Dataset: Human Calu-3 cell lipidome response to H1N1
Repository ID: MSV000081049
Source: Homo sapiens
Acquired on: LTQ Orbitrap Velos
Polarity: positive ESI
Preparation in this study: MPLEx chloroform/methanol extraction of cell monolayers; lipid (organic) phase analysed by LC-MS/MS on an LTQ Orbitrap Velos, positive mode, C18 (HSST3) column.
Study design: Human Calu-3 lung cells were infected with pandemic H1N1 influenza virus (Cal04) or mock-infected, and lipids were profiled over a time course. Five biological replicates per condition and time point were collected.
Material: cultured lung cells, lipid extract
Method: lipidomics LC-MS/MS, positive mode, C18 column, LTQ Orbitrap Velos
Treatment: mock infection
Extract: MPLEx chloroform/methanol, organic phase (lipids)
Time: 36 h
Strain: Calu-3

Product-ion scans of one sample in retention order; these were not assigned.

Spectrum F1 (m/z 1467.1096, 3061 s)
{"m_z": [706.606, 707.653, 708.661, 732.578, 733.578, 734.592, 735.647, 746.699, 747.605, 748.617, 749.596, 758.614, 759.654, 760.630, 761.767, 891.759, 917.719, 1407.149], "abundance": [12, 9, 8, 51, 100, 74, 22, 8, 11, 17, 4, 4, 15, 12, 3, 3, 5, 6]}

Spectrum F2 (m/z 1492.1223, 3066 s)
{"m_z": [732.618, 733.629, 734.606, 746.614, 747.619, 748.708, 758.627, 759.625, 760.633, 772.617, 773.625, 774.634, 915.742, 916.771, 941.703, 942.712, 1432.148, 1433.157], "abundance": [84, 97, 21, 10, 13, 3, 79, 100, 27, 12, 14, 5, 5, 6, 3, 7, 7, 6]}

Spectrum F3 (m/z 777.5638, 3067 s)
{"m_z": [91.006, 94.921, 184.073, 185.076, 217.915, 218.168, 260.114, 290.923, 448.961, 453.291, 476.313, 482.388, 504.338, 679.472, 680.359, 680.416, 697.297], "abundance": [4, 5, 100, 13, 4, 4, 5, 5, 4, 4, 9, 5, 6, 11, 5, 4, 6]}

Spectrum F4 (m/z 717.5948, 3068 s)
{"m_z": [183.973, 186.034, 297.188, 377.368, 379.105, 434.261, 453.354, 618.721, 674.650, 675.709], "abundance": [100, 11, 21, 22, 42, 32, 22, 55, 33, 21]}

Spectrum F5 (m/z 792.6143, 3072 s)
{"m_z": [183.999, 184.909, 605.582, 606.606, 607.592, 650.671, 651.630, 694.621, 733.508], "abundance": [100, 2, 6, 8, 50, 3, 25, 7, 4]}

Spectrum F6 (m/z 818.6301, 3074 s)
{"m_z": [184.065, 235.081, 481.344, 536.288, 605.655, 606.622, 631.714, 632.675, 633.683, 635.437, 677.688, 720.618, 758.759, 759.527, 760.612, 780.680, 800.773, 801.831], "abundance": [55, 5, 5, 5, 15, 7, 8, 7, 52, 9, 7, 100, 13, 41, 46, 12, 17, 6]}

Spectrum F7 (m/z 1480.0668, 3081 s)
{"m_z": [720.599, 721.685, 722.602, 723.546, 735.720, 736.674, 747.676, 748.646, 758.800, 759.618, 760.567, 761.746, 773.581, 774.639, 775.690, 904.772, 943.819, 1421.770], "abundance": [65, 88, 100, 14, 27, 14, 12, 13, 70, 98, 95, 27, 27, 13, 9, 9, 15, 20]}

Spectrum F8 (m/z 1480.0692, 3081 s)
{"m_z": [720.564, 721.593, 722.641, 733.614, 734.654, 735.699, 746.660, 747.606, 758.583, 759.668, 760.667, 772.576, 773.629, 774.665, 903.677, 941.651, 942.708, 1421.161], "abundance": [58, 71, 18, 7, 9, 10, 9, 8, 72, 100, 23, 12, 15, 6, 7, 11, 11, 6]}

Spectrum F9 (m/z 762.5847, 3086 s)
{"m_z": [125.000, 184.073, 185.077, 186.078, 187.081], "abundance": [6, 100, 17, 16, 4]}

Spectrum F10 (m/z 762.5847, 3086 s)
{"m_z": [184.016, 185.018, 186.128, 186.959, 187.974, 577.571, 665.573, 703.485, 744.714], "abundance": [100, 18, 19, 6, 2, 5, 2, 4, 8]}

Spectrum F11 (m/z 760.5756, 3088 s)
{"m_z": [184.008, 184.985, 186.081], "abundance": [100, 25, 11]}

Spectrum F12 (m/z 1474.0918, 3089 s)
{"m_z": [716.566, 717.584, 730.664, 731.644, 732.647, 733.613, 742.676, 743.596, 758.604, 759.586, 760.616, 772.625, 773.680, 899.649, 941.721, 942.615, 1415.169, 1416.169], "abundance": [100, 68, 10, 10, 8, 4, 18, 9, 96, 49, 6, 14, 9, 4, 39, 4, 5, 5]}

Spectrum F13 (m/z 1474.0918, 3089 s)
{"m_z": [714.667, 715.564, 716.601, 730.597, 732.671, 733.577, 741.402, 742.571, 758.560, 759.603, 760.615, 767.651, 772.621, 773.565, 899.438, 915.690, 941.725, 1415.075], "abundance": [7, 8, 100, 10, 11, 5, 2, 18, 88, 15, 3, 2, 17, 2, 2, 3, 8, 5]}

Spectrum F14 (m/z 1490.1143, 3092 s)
{"m_z": [732.574, 746.664, 758.578, 772.732, 915.770, 941.677, 1430.985], "abundance": [96, 12, 100, 14, 7, 7, 5]}

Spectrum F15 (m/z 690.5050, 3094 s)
{"m_z": [164.950, 184.038, 193.163, 247.280, 350.334, 351.207, 426.444, 450.431, 480.358, 499.607, 549.773, 553.179, 628.382, 647.775, 672.669], "abundance": [9, 100, 15, 19, 29, 29, 12, 8, 14, 8, 8, 12, 22, 33, 11]}

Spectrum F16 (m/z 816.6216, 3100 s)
{"m_z": [184.098, 185.113, 630.725, 631.713, 632.336, 633.588, 675.682, 718.513, 757.511, 758.659, 798.753], "abundance": [14, 2, 8, 100, 3, 5, 13, 28, 6, 9, 2]}

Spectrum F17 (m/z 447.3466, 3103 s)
{"m_z": [99.096, 141.126, 289.345, 307.306, 387.352], "abundance": [19, 20, 100, 95, 23]}

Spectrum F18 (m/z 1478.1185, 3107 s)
{"m_z": [718.662, 719.601, 720.599, 732.615, 734.620, 746.709, 758.591, 759.505, 760.657, 772.710, 786.719, 903.691, 941.653, 1419.075], "abundance": [4, 4, 80, 5, 10, 7, 100, 6, 3, 13, 2, 4, 5, 5]}

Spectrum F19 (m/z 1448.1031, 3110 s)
{"m_z": [690.570, 704.689, 716.705, 758.632, 772.698, 873.635, 941.675, 1389.039], "abundance": [78, 12, 2, 100, 13, 5, 8, 5]}

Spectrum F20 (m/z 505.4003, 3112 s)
{"m_z": [266.265, 313.851, 477.536], "abundance": [100, 23, 60]}

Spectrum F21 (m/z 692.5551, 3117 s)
{"m_z": [183.986, 185.135, 186.099, 252.270, 327.153, 331.074, 351.150, 352.373, 392.394, 410.422, 451.434, 452.410, 558.534, 565.360, 648.371, 649.541, 675.128, 683.584], "abundance": [100, 18, 8, 11, 3, 4, 7, 5, 3, 4, 3, 12, 3, 3, 3, 2, 6, 2]}

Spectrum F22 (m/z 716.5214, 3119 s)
{"m_z": [184.062, 198.063, 395.202, 421.854, 476.455, 575.470], "abundance": [100, 5, 11, 5, 6, 15]}

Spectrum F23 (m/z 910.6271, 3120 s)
{"m_z": [184.007, 328.122, 341.947, 502.359, 503.718, 504.483, 568.458, 628.420, 630.395, 633.431, 664.505, 716.247, 784.620, 850.585, 883.477, 890.411, 891.673, 893.725], "abundance": [5, 8, 6, 43, 15, 8, 7, 15, 7, 5, 5, 5, 6, 100, 12, 6, 7, 6]}

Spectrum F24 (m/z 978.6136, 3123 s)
{"m_z": [368.203, 369.089, 434.001, 624.498, 714.564, 719.531, 919.320, 942.884, 960.591, 961.923], "abundance": [47, 15, 19, 53, 80, 69, 17, 100, 43, 75]}

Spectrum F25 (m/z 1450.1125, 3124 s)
{"m_z": [690.583, 691.590, 692.619, 704.604, 705.659, 706.642, 758.640, 759.616, 760.580, 772.658, 773.700, 774.603, 874.707, 941.676, 942.716, 943.694, 1390.128, 1391.188], "abundance": [74, 94, 22, 11, 10, 3, 93, 100, 26, 14, 15, 3, 3, 9, 12, 4, 7, 4]}

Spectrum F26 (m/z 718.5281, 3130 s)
{"m_z": [184.087, 185.039, 186.174, 259.323, 348.298, 377.356, 378.341, 450.933, 477.275, 505.440, 506.684, 548.108, 577.716, 595.280, 674.774, 701.691, 703.135, 710.298], "abundance": [100, 21, 14, 7, 11, 11, 9, 6, 7, 6, 9, 10, 49, 3, 14, 15, 12, 5]}

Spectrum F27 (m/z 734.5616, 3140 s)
{"m_z": [183.992, 184.997, 186.088, 424.777, 445.284, 469.369, 610.676, 734.565], "abundance": [100, 20, 7, 2, 3, 7, 7, 5]}

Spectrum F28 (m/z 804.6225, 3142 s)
{"m_z": [184.121, 204.082, 262.257, 293.189, 368.220, 455.283, 522.317, 524.445, 659.013, 663.562, 681.387, 703.794, 704.425, 744.878, 745.578, 761.554, 776.452, 795.726], "abundance": [12, 12, 14, 11, 11, 19, 13, 20, 33, 57, 67, 13, 12, 27, 38, 100, 16, 30]}

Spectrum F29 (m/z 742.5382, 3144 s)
{"m_z": [184.056, 185.108, 601.574, 602.704, 607.649, 683.660, 684.578], "abundance": [38, 4, 100, 42, 2, 4, 3]}

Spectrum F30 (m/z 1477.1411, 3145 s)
{"m_z": [690.611, 691.721, 692.619, 693.598, 706.650, 717.629, 718.593, 730.662, 759.630, 784.651, 785.623, 786.606, 798.660, 799.647, 967.711, 968.767, 1417.122, 1418.124], "abundance": [12, 26, 100, 32, 10, 5, 5, 5, 5, 79, 51, 19, 17, 10, 10, 6, 6, 4]}

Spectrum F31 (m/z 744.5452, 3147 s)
{"m_z": [184.081, 185.073, 377.105, 460.969, 462.367, 463.122, 489.345, 561.410, 601.437, 603.583, 607.701, 620.546, 621.353, 625.527, 647.626, 684.417], "abundance": [100, 3, 10, 3, 2, 5, 3, 6, 10, 23, 7, 6, 3, 7, 88, 6]}

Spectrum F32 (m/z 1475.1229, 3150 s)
{"m_z": [690.605, 691.598, 692.616, 706.618, 716.597, 717.640, 758.632, 759.635, 760.605, 784.610, 785.653, 786.618, 798.620, 799.612, 875.682, 967.665, 968.749, 1417.139], "abundance": [19, 19, 99, 13, 8, 9, 9, 13, 5, 100, 30, 8, 20, 5, 4, 15, 3, 7]}

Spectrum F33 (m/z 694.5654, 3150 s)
{"m_z": [125.000, 184.073, 185.077, 186.078], "abundance": [3, 100, 28, 12]}

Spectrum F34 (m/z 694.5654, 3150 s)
{"m_z": [184.038, 185.019, 186.065], "abundance": [100, 32, 16]}

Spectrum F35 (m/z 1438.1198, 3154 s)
{"m_z": [690.562, 691.664, 692.592, 693.597, 705.622, 706.574, 746.577, 747.545, 748.508, 760.611, 875.650, 929.630, 930.629, 1379.082], "abundance": [11, 12, 100, 3, 2, 12, 85, 15, 4, 17, 3, 14, 2, 5]}

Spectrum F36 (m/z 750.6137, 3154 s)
{"m_z": [97.101, 125.000, 184.073, 185.077, 186.078, 187.081, 495.292, 497.307, 652.483], "abundance": [3, 2, 100, 32, 34, 6, 5, 4, 4]}

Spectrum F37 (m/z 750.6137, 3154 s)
{"m_z": [184.167, 383.124, 474.158, 495.743, 545.997, 653.446, 728.976, 732.114, 733.490, 734.774], "abundance": [87, 43, 55, 47, 10, 94, 42, 100, 75, 52]}

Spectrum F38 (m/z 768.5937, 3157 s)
{"m_z": [183.997, 207.042, 562.608, 585.513, 627.483, 670.452, 709.446], "abundance": [28, 3, 4, 14, 14, 14, 100]}

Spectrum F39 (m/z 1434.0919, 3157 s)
{"m_z": [692.607, 693.687, 706.730, 716.586, 717.594, 718.598, 730.589, 731.744, 732.732, 741.642, 742.629, 744.759, 756.630, 875.755, 900.659, 901.863, 925.745, 1375.177], "abundance": [78, 5, 12, 41, 48, 30, 8, 11, 4, 4, 100, 8, 11, 9, 7, 3, 7, 11]}

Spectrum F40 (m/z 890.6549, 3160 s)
{"m_z": [298.957, 408.224, 548.720, 580.603, 606.483, 608.399, 705.823, 707.647, 746.719, 752.987, 778.582, 807.740, 830.648, 831.724, 835.576, 848.460, 872.954, 873.608], "abundance": [8, 8, 31, 8, 15, 10, 31, 49, 9, 9, 14, 9, 20, 33, 100, 17, 80, 7]}

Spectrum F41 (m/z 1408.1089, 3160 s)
{"m_z": [690.628, 692.546, 706.588, 716.568, 717.646, 730.599, 875.729, 899.653, 1349.067], "abundance": [3, 100, 12, 69, 5, 13, 4, 9, 5]}

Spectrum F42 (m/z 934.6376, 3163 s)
{"m_z": [213.074, 348.176, 426.035, 519.135, 543.530, 566.454, 648.555, 692.667, 720.805, 749.622, 752.866, 776.494, 804.322, 836.505, 874.646, 875.951, 899.684, 916.505], "abundance": [13, 40, 19, 22, 18, 41, 17, 36, 30, 25, 39, 27, 17, 19, 44, 100, 21, 79]}

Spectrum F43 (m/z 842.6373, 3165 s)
{"m_z": [183.973, 207.151, 339.252, 478.222, 573.212, 601.634, 618.678, 636.638, 657.581, 658.315, 659.561, 701.786, 744.645, 782.637, 783.635, 796.575, 824.691, 825.304], "abundance": [100, 10, 7, 10, 13, 11, 8, 13, 62, 11, 16, 21, 8, 28, 30, 13, 9, 10]}

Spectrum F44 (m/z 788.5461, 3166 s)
{"m_z": [184.039, 185.041, 385.676, 450.302, 503.302, 504.323, 505.166, 506.281, 508.329, 515.284, 566.989, 580.606, 603.435, 627.683, 647.220, 690.725, 745.486, 770.594], "abundance": [37, 86, 7, 19, 35, 53, 100, 11, 17, 9, 8, 8, 29, 16, 16, 50, 76, 24]}

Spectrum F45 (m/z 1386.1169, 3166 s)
{"m_z": [692.621, 693.583, 694.573, 706.625, 707.598, 708.597, 875.721, 876.646, 877.646, 1326.087, 1327.069], "abundance": [74, 100, 35, 12, 17, 7, 6, 10, 4, 4, 2]}

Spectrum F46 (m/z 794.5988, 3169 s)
{"m_z": [184.013, 185.006, 186.011, 207.079, 588.636, 611.530, 652.836, 653.689, 696.582, 735.546], "abundance": [100, 30, 9, 3, 5, 14, 3, 10, 3, 84]}

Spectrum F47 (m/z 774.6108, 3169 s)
{"m_z": [183.976, 185.040, 185.974, 387.198, 388.188, 510.565, 676.373, 757.661], "abundance": [100, 24, 9, 4, 3, 2, 2, 2]}

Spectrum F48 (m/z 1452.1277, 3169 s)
{"m_z": [692.594, 693.612, 694.614, 706.638, 707.593, 718.707, 758.614, 759.625, 760.636, 772.620, 773.633, 774.641, 875.716, 941.748, 942.701, 943.765, 1392.099, 1393.158], "abundance": [100, 98, 26, 13, 13, 3, 58, 85, 25, 12, 16, 6, 3, 7, 15, 6, 6, 6]}

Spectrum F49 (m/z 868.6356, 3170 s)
{"m_z": [184.115, 464.451, 465.127, 478.440, 490.521, 491.300, 504.421, 505.290, 563.791, 584.194, 602.768, 647.610, 727.605, 752.578, 781.572, 807.786, 808.634, 809.671], "abundance": [61, 14, 26, 18, 33, 13, 16, 19, 13, 20, 19, 15, 16, 32, 20, 33, 100, 32]}

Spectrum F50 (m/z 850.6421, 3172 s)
{"m_z": [184.113, 262.066, 428.337, 465.833, 566.327, 567.310, 568.306, 665.609, 667.609, 676.612, 709.321, 733.560, 752.662, 763.603, 768.700, 791.692, 792.489, 832.602], "abundance": [30, 36, 12, 14, 30, 11, 20, 76, 64, 28, 26, 10, 100, 66, 92, 93, 13, 31]}

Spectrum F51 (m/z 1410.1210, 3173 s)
{"m_z": [691.786, 692.597, 693.588, 694.662, 706.605, 707.691, 716.578, 717.584, 718.561, 730.601, 731.597, 732.582, 875.689, 876.671, 900.659, 901.670, 1350.052, 1351.171], "abundance": [4, 100, 77, 16, 13, 10, 38, 55, 51, 7, 9, 9, 5, 4, 7, 5, 5, 7]}

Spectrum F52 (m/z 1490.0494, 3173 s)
{"m_z": [364.297, 385.320, 601.546, 706.560, 716.652, 717.640, 718.674, 730.652, 732.626, 742.544, 743.670, 748.599, 758.650, 772.647, 773.641, 784.632, 786.756, 964.891], "abundance": [16, 16, 100, 13, 41, 52, 50, 13, 33, 94, 16, 95, 41, 64, 71, 22, 17, 17]}

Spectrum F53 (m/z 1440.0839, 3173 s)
{"m_z": [692.583, 693.652, 694.653, 706.720, 707.585, 708.591, 746.648, 747.671, 748.687, 760.690, 761.624, 762.731, 929.658, 930.685, 931.760, 1380.122, 1381.232, 1422.163], "abundance": [79, 100, 30, 14, 10, 4, 52, 64, 36, 11, 21, 5, 5, 10, 9, 6, 5, 2]}

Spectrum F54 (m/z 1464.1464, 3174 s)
{"m_z": [692.541, 706.555, 716.569, 717.572, 718.568, 731.633, 732.590, 746.564, 747.586, 748.587, 760.584, 761.733, 772.605, 773.590, 786.594, 875.668, 955.665, 1405.090], "abundance": [100, 11, 19, 19, 17, 4, 4, 26, 24, 6, 4, 4, 82, 4, 15, 5, 12, 6]}

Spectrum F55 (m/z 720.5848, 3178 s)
{"m_z": [184.029, 185.030, 186.121, 480.417, 537.621, 597.516, 677.512], "abundance": [100, 22, 4, 3, 3, 2, 9]}

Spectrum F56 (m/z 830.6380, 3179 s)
{"m_z": [183.977, 225.926, 488.122, 505.271, 518.333, 520.205, 525.445, 533.430, 534.385, 535.337, 603.435, 647.643, 732.400, 771.549, 772.678, 787.571, 812.851, 817.004], "abundance": [21, 5, 5, 5, 5, 11, 4, 4, 9, 15, 6, 12, 4, 100, 5, 6, 7, 5]}

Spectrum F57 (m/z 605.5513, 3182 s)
{"m_z": [135.034, 149.023, 151.193, 165.113, 193.160, 247.268, 249.259, 265.189, 266.158, 267.311, 268.291, 321.263, 325.280, 341.265, 531.629, 532.514, 549.562, 605.556], "abundance": [1, 1, 1, 1, 1, 4, 1, 24, 4, 8, 2, 4, 1, 2, 5, 1, 1, 100]}

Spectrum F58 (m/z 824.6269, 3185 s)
{"m_z": [184.940, 283.270, 488.316, 495.249, 539.646, 543.564, 641.373, 726.427, 765.402, 818.747], "abundance": [16, 21, 22, 35, 12, 42, 24, 54, 100, 8]}

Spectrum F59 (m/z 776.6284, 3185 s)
{"m_z": [125.000, 184.073, 185.077, 186.077, 187.081], "abundance": [3, 100, 24, 17, 4]}

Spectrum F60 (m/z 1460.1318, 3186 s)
{"m_z": [692.612, 693.606, 694.589, 706.623, 707.638, 716.603, 717.576, 718.589, 742.609, 743.568, 766.661, 767.643, 768.628, 780.626, 781.594, 950.661, 1400.137, 1401.050], "abundance": [100, 92, 20, 12, 9, 8, 9, 30, 30, 9, 58, 75, 34, 9, 15, 11, 9, 6]}

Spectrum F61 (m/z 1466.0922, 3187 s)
{"m_z": [692.569, 693.582, 694.649, 706.538, 707.522, 718.617, 719.594, 720.644, 746.567, 747.596, 748.648, 772.586, 773.611, 774.620, 786.654, 787.634, 956.678, 1407.162], "abundance": [100, 99, 26, 11, 12, 39, 31, 9, 20, 33, 11, 50, 85, 28, 14, 16, 16, 9]}

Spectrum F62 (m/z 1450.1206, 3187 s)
{"m_z": [692.607, 706.692, 716.579, 717.726, 718.624, 731.610, 732.587, 733.677, 734.691, 746.586, 756.642, 757.747, 758.626, 772.605, 875.691, 915.728, 941.672, 1391.157], "abundance": [100, 12, 5, 6, 28, 4, 24, 6, 4, 4, 4, 4, 79, 16, 4, 3, 12, 6]}

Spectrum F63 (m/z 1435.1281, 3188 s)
{"m_z": [692.629, 693.607, 716.570, 717.629, 718.591, 719.580, 720.631, 730.735, 731.617, 732.622, 733.656, 742.634, 743.652, 900.867, 901.749, 1377.169], "abundance": [5, 4, 10, 15, 100, 21, 6, 2, 2, 15, 2, 2, 3, 2, 7, 5]}

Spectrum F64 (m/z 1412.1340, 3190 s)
{"m_z": [692.642, 693.622, 694.664, 706.667, 707.661, 718.653, 719.635, 720.616, 732.600, 733.655, 734.693, 875.711, 876.655, 877.689, 901.696, 902.796, 1352.303, 1353.142], "abundance": [85, 87, 29, 14, 17, 81, 100, 37, 14, 14, 5, 4, 8, 5, 7, 9, 8, 8]}

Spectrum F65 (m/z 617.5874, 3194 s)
{"m_z": [141.188, 155.088, 243.257, 251.265, 253.200, 265.323, 281.286, 301.310, 309.308, 319.159, 321.247, 347.208, 349.380, 377.308, 381.239, 574.078, 583.653, 599.702], "abundance": [37, 46, 45, 52, 45, 82, 100, 48, 55, 42, 65, 64, 38, 40, 52, 37, 38, 41]}

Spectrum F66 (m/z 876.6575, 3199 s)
{"m_z": [249.081, 464.449, 466.395, 488.509, 490.376, 568.304, 592.483, 605.682, 691.787, 693.714, 735.547, 761.331, 778.589, 794.740, 816.384, 817.711, 859.011, 859.700], "abundance": [33, 21, 18, 22, 25, 18, 52, 88, 21, 100, 27, 17, 16, 68, 36, 21, 30, 17]}

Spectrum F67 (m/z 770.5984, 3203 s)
{"m_z": [184.051, 185.005, 186.089, 386.266, 407.271, 483.365, 505.210, 530.175, 563.525, 629.627, 634.705, 647.484, 710.358, 711.576, 712.396, 727.535, 728.183, 752.552], "abundance": [100, 26, 10, 5, 3, 4, 3, 4, 2, 16, 2, 7, 3, 13, 2, 67, 3, 2]}

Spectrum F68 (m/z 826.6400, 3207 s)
{"m_z": [184.082, 365.791, 459.496, 462.328, 505.308, 545.047, 558.477, 625.403, 643.384, 646.618, 669.385, 726.554, 728.427, 767.470, 769.712, 784.598, 796.193, 808.570], "abundance": [31, 11, 30, 38, 6, 32, 19, 32, 18, 21, 22, 9, 41, 27, 47, 12, 33, 100]}

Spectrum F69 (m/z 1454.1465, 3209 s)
{"m_z": [718.617, 719.627, 720.604, 732.612, 733.644, 734.609, 735.627, 736.620, 748.633, 749.662, 750.604, 901.840, 902.801, 917.683, 918.682, 919.681, 1394.270, 1395.275], "abundance": [70, 100, 33, 9, 9, 53, 61, 23, 8, 10, 4, 2, 3, 6, 10, 4, 5, 4]}

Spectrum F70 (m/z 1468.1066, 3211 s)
{"m_z": [718.734, 719.613, 720.620, 732.733, 733.784, 734.604, 735.565, 746.728, 747.546, 748.675, 750.671, 774.743, 917.709, 918.684, 1095.758, 1096.977, 1108.852, 1382.574], "abundance": [3, 4, 5, 6, 10, 100, 12, 3, 3, 16, 2, 2, 6, 3, 2, 2, 6, 3]}

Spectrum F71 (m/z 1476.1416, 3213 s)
{"m_z": [692.721, 717.636, 718.600, 732.654, 734.632, 735.686, 741.657, 742.649, 743.654, 744.571, 748.706, 756.654, 757.728, 758.771, 759.705, 772.684, 917.718, 1418.145], "abundance": [4, 5, 26, 7, 74, 12, 4, 100, 22, 11, 14, 26, 4, 15, 4, 3, 6, 6]}

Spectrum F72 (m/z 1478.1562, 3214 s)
{"m_z": [718.551, 719.670, 732.752, 734.602, 735.644, 736.644, 742.617, 743.676, 744.642, 748.696, 757.725, 758.653, 759.643, 760.617, 774.641, 917.719, 943.750, 1419.210], "abundance": [50, 11, 7, 83, 46, 12, 31, 40, 100, 13, 7, 16, 7, 33, 6, 12, 7, 10]}

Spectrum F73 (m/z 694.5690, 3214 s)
{"m_z": [125.000, 184.073, 185.077, 186.078], "abundance": [2, 100, 27, 11]}

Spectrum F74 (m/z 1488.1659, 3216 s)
{"m_z": [718.596, 719.621, 720.636, 732.606, 733.707, 742.675, 743.645, 744.621, 745.607, 768.664, 769.621, 770.661, 782.586, 783.610, 902.690, 952.647, 1428.091, 1429.155], "abundance": [80, 85, 18, 13, 14, 6, 8, 21, 10, 85, 100, 25, 13, 15, 7, 11, 9, 7]}
